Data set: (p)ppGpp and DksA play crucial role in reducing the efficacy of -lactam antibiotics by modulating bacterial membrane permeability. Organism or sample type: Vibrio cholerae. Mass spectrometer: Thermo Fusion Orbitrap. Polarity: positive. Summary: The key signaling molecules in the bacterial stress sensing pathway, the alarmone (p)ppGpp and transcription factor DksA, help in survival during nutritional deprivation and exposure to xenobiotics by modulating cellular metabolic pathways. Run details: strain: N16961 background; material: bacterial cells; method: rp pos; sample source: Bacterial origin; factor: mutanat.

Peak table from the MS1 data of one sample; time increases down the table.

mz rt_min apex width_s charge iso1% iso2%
431.086 1.46 4.6e3 18 - - -
226.159 1.46 4.5e3 67 - - -
158.081 1.46 4.3e3 12 - - -
366.070 1.46 4.2e3 7 - - -
394.347 1.46 3.2e3 18 - - -
124.052 1.49 1.7e4 11 - - -
220.082 1.49 1.6e4 14 - - -
406.146 1.49 1.1e4 18 - - -
229.216 1.49 1.0e4 165 - - -
225.207 1.49 5.7e3 30 - - -
258.251 1.49 4.5e3 12 - - -
113.964 1.49 4.1e3 27 - - -
206.102 1.49 3.9e3 50 - - -
151.975 1.49 3.6e3 11 - - -
124.120 1.49 3.4e3 34 - - -
299.062 1.52 2.3e4 190 - - -
463.131 1.52 1.6e4 342 - - -
130.965 1.52 1.4e4 21 - - -
299.126 1.52 6.8e3 128 - - -
237.185 1.52 6.2e3 64 - - -
161.133 1.52 3.9e3 27 - - -
111.044 1.55 9.2e3 191 - - -
267.132 1.55 7.8e3 11 - - -
164.984 1.55 5.8e3 14 - - -
213.149 1.55 5.3e3 55 - - -
446.135 1.55 5.1e3 12 - - -
102.063 1.55 2.9e3 16 - - -
464.143 1.58 9.4e3 402 - - -
217.107 1.58 6.7e3 85 - - -
240.108 1.58 5.9e3 7 - - -
187.169 1.58 4.3e3 34 - - -
307.034 1.58 3.9e3 7 - - -
225.148 1.58 3.3e3 25 - - -
148.976 1.61 3.4e4 46 - - -
215.016 1.61 3.4e4 14 - - -
205.071 1.61 1.1e4 9 - - -
236.998 1.61 7.0e3 12 - - -
129.018 1.61 6.3e3 11 - - -
214.090 1.61 5.3e3 55 - - -
276.987 1.61 4.7e3 11 - - -
143.082 1.61 4.5e3 25 - - -
117.055 1.61 4.5e3 105 - - -
147.014 1.61 4.5e3 58 - - -
161.970 1.61 4.1e3 18 - - -
251.237 1.61 3.9e3 37 - - -
107.001 1.61 3.0e3 14 - - -
130.131 1.61 2.9e3 12 - - -
205.118 1.64 1.8e4 12 - - -
210.061 1.64 1.0e4 12 - - -
165.127 1.64 5.1e3 126 - - -
217.168 1.64 4.7e3 12 - - -
189.164 1.64 4.7e3 78 - - -
259.094 1.64 4.4e3 7 - - -
229.180 1.64 4.2e3 53 - - -
197.116 1.64 3.7e3 16 - - -
201.112 1.64 3.6e3 21 - - -
247.129 1.67 1.9e4 12 - - -
159.113 1.67 1.3e4 44 - - -
183.102 1.67 8.3e3 18 - - -
193.122 1.67 6.0e3 48 - - -
103.039 1.67 5.3e3 39 - - -
96.089 1.67 4.0e3 16 - - -
151.009 1.67 3.6e3 9 - - -
121.017 1.67 3.5e3 27 - - -
205.086 1.70 1.1e4 161 - - -
374.103 1.70 8.7e3 25 - - -
173.154 1.70 6.7e3 66 - - -
464.131 1.70 4.9e3 18 - - -
153.055 1.70 3.9e3 16 - - -
322.993 1.70 3.7e3 14 - - -
131.951 1.70 3.5e3 19 - - -
450.114 1.70 2.9e3 14 - - -
175.002 1.73 1.6e4 12 - - -
127.075 1.73 1.6e4 200 - - -
138.043 1.73 1.2e4 11 - - -
433.279 1.73 9.2e3 9 - - -
151.148 1.73 7.5e3 152 - - -
419.263 1.73 7.1e3 7 - - -
129.055 1.73 6.1e3 21 - - -
117.102 1.73 4.9e3 51 - - -
224.078 1.73 4.9e3 12 - - -
306.243 1.73 3.8e3 14 - - -
640.046 1.73 3.6e3 21 - - -
85.065 1.76 1.8e4 207 - - -
198.985 1.76 1.3e4 51 - - -
129.052 1.76 1.1e4 11 - - -
376.260 1.76 6.0e3 151 - - -
142.167 1.76 4.2e3 35 - - -
158.126 1.76 4.2e3 21 - - -
428.382 1.76 3.9e3 18 - - -
153.034 1.76 3.3e3 18 - - -
180.088 1.79 3.3e4 12 - - -
167.107 1.79 1.2e4 149 - - -
71.049 1.79 9.2e3 126 - - -
227.938 1.79 8.0e3 48 - - -
174.160 1.79 5.0e3 21 - - -
146.974 1.79 3.5e3 21 - - -
120.020 1.79 3.0e3 12 - - -
163.062 1.82 2.7e4 11 - - -
284.267 1.82 7.8e3 51 - - -
344.091 1.82 5.8e3 16 - - -
90.063 1.82 5.4e3 113 - - -
246.117 1.82 4.8e3 16 - - -
469.099 1.82 4.2e3 32 - - -
207.211 1.82 4.1e3 66 - - -
242.220 1.82 4.0e3 30 - - -
111.055 1.82 3.7e3 19 - - -
136.120 1.82 3.0e3 16 - - -
374.098 1.84 3.1e4 209 1 17 -
271.263 1.84 1.8e4 165 - - -
152.032 1.84 1.7e4 11 - - -
223.206 1.84 1.2e4 117 - - -
310.260 1.84 5.4e3 53 - - -
400.641 1.84 4.9e3 21 - - -
189.001 1.84 4.8e3 51 - - -
119.070 1.84 4.8e3 62 - - -
205.122 1.84 4.5e3 73 - - -
107.967 1.84 4.3e3 37 - - -
172.141 1.84 4.0e3 21 - - -
257.248 1.87 2.5e4 143 - - -
162.058 1.87 1.3e4 9 - - -
184.058 1.87 9.6e3 19 - - -
290.135 1.87 8.6e3 11 - - -
193.122 1.87 6.7e3 32 - - -
594.159 1.87 4.9e3 30 - - -
121.017 1.87 3.9e3 14 - - -
465.127 1.87 3.3e3 23 - - -
205.195 1.90 1.9e4 425 - - -
91.039 1.90 8.2e3 120 - - -
225.043 1.90 7.4e3 122 - - -
520.139 1.90 7.0e3 44 - - -
107.049 1.90 7.0e3 41 - - -
166.072 1.90 5.2e3 7 - - -
193.029 1.90 4.9e3 60 - - -
313.274 1.90 4.7e3 23 - - -
179.179 1.90 4.0e3 21 - - -
234.952 1.90 3.7e3 19 - - -
145.086 1.90 3.0e3 7 - - -
354.058 1.93 8.3e3 19 - - -
233.113 1.93 7.1e3 12 - - -
183.101 1.93 7.0e3 12 - - -
128.071 1.93 6.4e3 85 - - -
194.162 1.93 5.9e3 28 - - -
146.938 1.93 5.5e3 30 - - -
83.049 1.93 5.2e3 62 - - -
129.066 1.93 4.8e3 154 - - -
93.013 1.93 4.6e3 39 - - -
442.301 1.93 4.5e3 67 - - -
191.179 1.93 4.2e3 37 - - -
100.039 1.93 3.8e3 16 - - -
256.160 1.93 3.2e3 28 - - -
173.080 1.93 3.1e3 16 - - -
196.178 1.93 2.9e3 19 - - -
299.258 1.96 1.2e4 236 - - -
149.133 1.96 6.8e3 221 - - -
285.242 1.96 5.4e3 21 - - -
123.044 1.96 5.1e3 81 - - -
143.034 1.96 4.3e3 12 - - -
88.039 1.96 4.1e3 12 - - -
106.004 1.96 3.7e3 11 - - -
104.071 1.96 3.0e3 16 - - -
383.168 1.96 3.0e3 11 - - -
301.169 1.99 2.1e4 55 1 20 -
158.154 1.99 1.9e4 14 - - -
134.987 1.99 1.4e4 108 - - -
277.249 1.99 8.3e3 156 - - -
161.012 1.99 7.8e3 50 - - -
248.967 1.99 7.5e3 27 - - -
184.969 1.99 6.6e3 34 - - -
362.139 1.99 4.8e3 25 - - -
100.112 1.99 4.7e3 115 - - -
404.127 1.99 4.4e3 11 - - -
280.097 1.99 4.1e3 37 - - -
136.105 1.99 4.1e3 11 - - -
237.185 1.99 3.8e3 19 - - -
444.032 1.99 3.5e3 7 - - -
270.251 1.99 3.4e3 32 - - -
257.211 1.99 3.1e3 12 - - -
266.042 2.02 2.4e4 11 - - -
270.014 2.02 1.9e4 11 - - -
170.081 2.02 1.3e4 9 - - -
200.176 2.02 1.1e4 11 - - -
163.018 2.02 7.5e3 204 - - -
273.167 2.02 7.1e3 89 - - -
161.117 2.02 5.1e3 35 - - -
300.061 2.02 4.7e3 39 - - -
664.116 2.02 4.2e3 11 - - -
107.001 2.02 4.2e3 16 - - -
91.054 2.02 3.4e3 14 - - -
278.573 2.05 2.5e4 11 2 22 -
277.180 2.05 2.0e4 317 - - -
174.076 2.05 3.2e3 14 - - -
298.086 2.08 9.4e3 142 - - -
225.221 2.08 9.1e3 239 - - -
139.050 2.08 7.7e3 12 - - -
184.144 2.08 7.0e3 23 - - -
190.071 2.08 6.0e3 9 - - -
201.112 2.08 3.9e3 35 - - -
239.149 2.08 3.2e3 25 - - -
286.176 2.11 6.9e3 14 - - -
283.213 2.11 6.8e3 28 - - -
313.214 2.11 5.2e3 37 - - -
285.279 2.14 1.6e4 147 - - -
375.095 2.14 1.5e4 159 - - -
212.053 2.14 9.4e3 11 - - -
331.284 2.14 7.8e3 250 - - -
449.122 2.14 5.2e3 50 - - -
131.107 2.14 4.8e3 135 - - -
159.113 2.14 4.3e3 37 - - -
206.067 2.14 3.9e3 14 - - -
142.131 2.14 3.7e3 16 - - -
298.082 2.17 2.4e4 181 - - -
203.139 2.17 2.1e4 12 - - -
307.983 2.17 2.0e4 7 - - -
174.991 2.17 2.0e4 11 - - -
293.045 2.17 1.7e4 7 - - -
221.024 2.17 1.6e4 11 - - -
151.075 2.17 1.3e4 193 - - -
220.997 2.17 1.3e4 9 - - -
303.006 2.17 1.1e4 9 - - -
239.095 2.17 8.7e3 177 - - -
265.207 2.17 8.1e3 28 - - -
179.013 2.17 6.8e3 7 - - -
205.019 2.17 6.5e3 9 - - -
188.998 2.17 5.6e3 7 - - -
313.274 2.17 5.1e3 133 - - -
146.081 2.17 5.0e3 156 - - -
241.253 2.17 4.4e3 66 - - -
189.007 2.17 4.3e3 7 - - -
238.980 2.17 4.0e3 11 - - -
115.039 2.20 3.5e4 11 - - -
218.959 2.20 2.8e4 9 - - -
206.048 2.20 2.8e4 12 - - -
311.055 2.20 2.8e4 7 - - -
321.998 2.20 2.6e4 7 - - -
297.040 2.20 2.4e4 9 - - -
281.025 2.20 2.2e4 9 - - -
207.008 2.20 2.0e4 11 - - -
119.034 2.20 1.6e4 9 - - -
249.977 2.20 1.6e4 9 - - -
187.009 2.20 1.5e4 11 - - -
415.016 2.20 1.5e4 9 - - -
141.091 2.20 1.4e4 44 - - -
73.029 2.20 1.3e4 11 - - -
296.989 2.20 1.2e4 11 - - -
203.086 2.20 1.2e4 11 - - -
436.998 2.20 9.6e3 9 - - -
235.961 2.20 9.2e3 7 - - -
277.041 2.20 8.7e3 7 - - -
373.190 2.20 7.7e3 9 - - -
208.930 2.20 7.3e3 11 - - -
372.984 2.20 7.2e3 7 - - -
156.981 2.20 7.1e3 9 - - -
161.096 2.20 7.0e3 66 - - -
193.002 2.20 6.1e3 9 - - -
378.988 2.20 5.9e3 7 - - -
252.189 2.20 5.0e3 16 - - -
281.012 2.20 4.8e3 7 - - -
105.070 2.20 3.8e3 21 - - -
143.082 2.20 3.4e3 11 - - -
183.101 2.23 8.1e3 18 - - -
256.990 2.23 7.7e3 11 - - -
347.931 2.23 4.7e3 7 - - -
96.089 2.23 4.7e3 37 - - -
93.070 2.26 8.0e3 181 - - -
110.060 2.26 3.1e3 16 - - -
208.178 2.29 7.2e3 94 - - -
216.171 2.29 6.5e3 19 - - -
400.641 2.29 5.4e3 19 - - -
141.091 2.32 1.3e4 11 - - -
135.945 2.32 8.0e3 34 - - -
556.138 2.32 7.9e3 21 - - -
279.074 2.32 5.2e3 9 - - -
164.984 2.32 3.5e3 25 - - -
297.279 2.32 3.4e3 43 - - -
320.288 2.32 2.9e3 14 - - -
149.961 2.35 2.8e4 151 - - -
75.044 2.35 2.6e4 197 - - -
145.122 2.35 2.4e4 142 - - -
167.055 2.35 1.4e4 149 - - -
152.997 2.35 1.2e4 87 - - -
165.164 2.35 6.4e3 73 - - -
97.008 2.35 6.3e3 43 - - -
302.172 2.35 5.0e3 39 - - -
142.167 2.35 3.7e3 25 - - -
122.068 2.38 9.7e3 188 - - -
171.102 2.38 7.2e3 106 - - -
159.065 2.38 6.0e3 133 - - -
243.232 2.38 5.9e3 244 - - -
269.161 2.38 5.9e3 9 - - -
129.055 2.38 5.6e3 51 - - -
128.107 2.38 5.2e3 112 - - -
193.159 2.41 2.6e4 266 - - -
249.185 2.41 1.7e4 186 - - -
348.070 2.41 1.7e4 23 - - -
86.993 2.41 1.4e4 136 - - -
299.295 2.41 9.9e3 101 - - -
430.089 2.41 7.1e3 66 - - -
128.115 2.41 6.3e3 177 - - -
207.211 2.41 5.0e3 11 - - -
172.141 2.41 3.4e3 25 - - -
118.943 2.44 2.6e4 128 - - -
356.069 2.44 9.7e3 163 - - -
106.992 2.44 9.6e3 99 - - -
183.102 2.44 9.0e3 27 - - -
126.055 2.44 5.3e3 200 - - -
103.039 2.44 5.1e3 71 - - -
115.039 2.44 4.9e3 9 - - -
176.984 2.44 4.9e3 43 - - -
158.126 2.44 4.8e3 39 - - -
203.107 2.44 4.7e3 25 - - -
292.220 2.44 3.7e3 16 - - -
146.974 2.44 3.6e3 14 - - -
272.230 2.44 3.2e3 11 - - -
281.051 2.46 1.2e4 151 - - -
245.077 2.46 6.4e3 9 - - -
157.047 2.46 4.3e3 7 - - -
321.319 2.46 4.0e3 32 - - -
178.964 2.46 4.0e3 34 - - -
263.249 2.46 4.0e3 14 - - -
229.180 2.46 3.2e3 12 - - -
74.060 2.49 1.4e4 50 - - -
374.103 2.49 9.1e3 53 - - -
149.045 2.49 8.8e3 152 - - -
267.059 2.49 7.6e3 12 - - -
235.154 2.49 6.5e3 122 - - -
117.102 2.49 4.8e3 28 - - -
241.180 2.49 4.6e3 113 - - -
359.211 2.49 4.1e3 12 - - -
125.043 2.49 3.3e3 7 - - -
429.089 2.52 1.9e4 163 - - -
165.139 2.52 5.9e3 269 - - -
107.001 2.52 3.4e3 9 - - -
267.196 2.52 3.3e3 16 - - -
126.100 2.52 3.2e3 16 - - -
390.111 2.55 1.9e4 147 1 15 -
87.044 2.55 1.6e4 287 - - -
183.174 2.55 1.4e4 262 - - -
136.953 2.55 1.4e4 110 - - -
133.101 2.55 1.1e4 115 - - -
185.190 2.55 1.1e4 209 - - -
163.940 2.55 6.7e3 119 - - -
193.122 2.55 6.0e3 46 - - -
115.039 2.55 5.9e3 25 - - -
74.068 2.55 5.7e3 112 - - -
195.138 2.55 5.6e3 211 - - -
272.267 2.55 5.2e3 12 - - -
139.139 2.55 5.0e3 25 - - -
113.023 2.55 4.6e3 87 - - -
242.220 2.55 4.5e3 19 - - -
265.216 2.55 4.2e3 16 - - -
143.034 2.55 4.1e3 34 - - -
130.131 2.55 3.3e3 11 - - -
95.049 2.55 3.2e3 16 - - -
151.009 2.55 3.2e3 14 - - -
165.055 2.58 2.6e4 11 - - -
136.076 2.58 1.5e4 12 - - -
187.169 2.58 5.3e3 64 - - -
282.279 2.58 4.9e3 41 - - -
236.209 2.58 4.2e3 32 - - -
112.076 2.58 4.0e3 27 - - -
147.014 2.58 4.0e3 14 - - -
187.097 2.58 3.9e3 28 - - -
179.179 2.58 3.9e3 21 - - -
139.039 2.58 3.9e3 27 - - -
560.079 2.58 3.7e3 16 - - -
175.097 2.58 3.2e3 27 - - -
173.079 2.58 3.2e3 28 - - -
535.188 2.61 1.6e4 19 - - -
171.174 2.61 1.2e4 179 - - -
123.044 2.61 7.3e3 21 - - -
373.081 2.61 6.8e3 124 - - -
81.045 2.61 5.1e3 74 - - -
143.082 2.61 5.1e3 16 - - -
237.184 2.61 4.5e3 30 - - -
226.159 2.61 3.9e3 11 - - -
174.076 2.61 3.9e3 46 - - -
175.112 2.61 3.8e3 28 - - -
617.197 2.61 3.2e3 34 - - -
177.956 2.64 1.9e4 140 - - -
143.118 2.64 9.4e3 11 - - -
406.353 2.64 8.3e3 7 - - -
369.352 2.64 6.0e3 156 - - -
175.148 2.64 5.7e3 161 - - -
280.097 2.64 5.1e3 58 - - -
197.190 2.67 1.0e4 225 - - -
137.060 2.67 6.8e3 133 - - -
186.157 2.67 3.6e3 14 - - -
115.087 2.67 3.5e3 19 - - -
151.975 2.67 3.3e3 16 - - -
130.965 2.70 1.7e4 11 - - -
90.948 2.70 8.8e3 124 - - -
164.948 2.70 8.0e3 105 - - -
125.133 2.70 7.6e3 89 - - -
75.081 2.70 6.6e3 181 - - -
203.164 2.70 6.1e3 182 - - -
155.070 2.70 5.2e3 81 - - -
234.952 2.70 4.9e3 34 - - -
105.935 2.70 3.9e3 19 - - -
141.055 2.70 3.3e3 57 - - -
